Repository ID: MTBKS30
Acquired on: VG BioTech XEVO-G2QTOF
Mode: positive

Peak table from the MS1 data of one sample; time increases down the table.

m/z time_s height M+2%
101.069 635 2.3e2 -
130.047 635 1.8e2 -
131.534 635 1.7e2 -
355.108 635 1.2e2 -
284.913 635 3.7e2 -
156.990 635 1.8e2 -
174.956 635 1.3e2 -
91.504 636 2.3e2 -
313.276 636 3.4e2 -
284.268 636 1.6e2 -
182.968 636 1.6e2 -
182.964 636 2.7e2 -
188.958 637 2.1e2 -
163.038 637 1.9e2 -
199.172 637 1.6e2 -
281.245 637 1.5e2 -
142.987 637 1.3e2 -
149.023 637 1.3e2 -
94.046 637 1.2e2 -
173.134 637 1.4e2 -
267.268 637 2.8e2 -
131.530 637 2.4e2 -
149.931 637 2.1e2 -
224.991 637 1.3e2 -
130.053 637 1.3e2 -
132.532 637 1.9e2 -
112.520 638 2.9e2 -
284.909 638 3.5e2 -
140.995 639 2.5e2 -
113.017 639 4.1e2 -
109.521 639 1.4e2 -
90.502 641 4.2e2 -
112.518 641 3.9e2 -
182.960 641 2.0e2 -
142.123 641 1.8e2 -
99.516 641 1.5e2 -
284.274 641 1.4e2 -
313.276 641 3.6e2 -
251.184 641 1.6e2 -
149.928 641 1.7e2 -
223.987 641 3.5e2 -
141.980 641 2.2e2 -
132.531 641 2.0e2 -
160.981 642 3.2e2 -
284.918 642 1.4e2 -
110.019 642 1.4e2 -
128.107 642 1.5e2 -
313.272 642 2.9e2 -
182.964 642 1.8e2 -
131.528 643 2.4e2 -
102.126 643 1.7e2 -
85.075 643 2.9e2 -
91.503 643 2.5e2 -
130.051 643 1.9e2 -
111.527 643 2.7e2 -
130.049 643 2.0e2 -
223.984 644 2.2e2 -
132.532 644 1.8e2 -
195.995 644 1.8e2 -
255.231 644 2.4e2 -
130.157 644 1.4e2 -
195.992 644 1.3e2 -
284.913 644 3.4e2 -
163.035 644 1.3e2 -
112.521 645 2.8e2 -
354.405 645 1.9e2 -
188.954 645 1.8e2 -
265.258 645 2.0e2 -
99.510 645 1.3e2 -
114.017 645 1.3e2 -
141.983 645 2.6e2 -
297.245 645 1.3e2 -
131.535 645 3.8e2 -
188.961 645 2.0e2 -
142.124 646 2.1e2 -
156.989 646 1.9e2 -
148.062 646 1.4e2 -
147.931 646 2.1e2 -
110.024 646 1.3e2 -
140.995 646 2.0e2 -
131.532 646 2.1e2 -
91.499 646 1.5e2 -
141.979 647 1.3e2 -
128.103 647 1.2e2 -
141.986 647 2.2e2 -
297.241 647 1.2e2 -
354.408 648 2.2e2 -
186.980 648 1.9e2 -
110.021 648 1.7e2 -
121.065 648 1.4e2 -
313.283 648 1.2e2 -
313.267 648 2.1e2 -
337.273 648 1.8e2 -
606.231 648 1.3e2 -
101.073 649 2.1e2 -
489.319 649 1.3e2 -
606.254 649 2.8e2 -
607.281 649 1.8e2 -
445.299 649 1.4e2 -
354.399 651 1.2e2 -
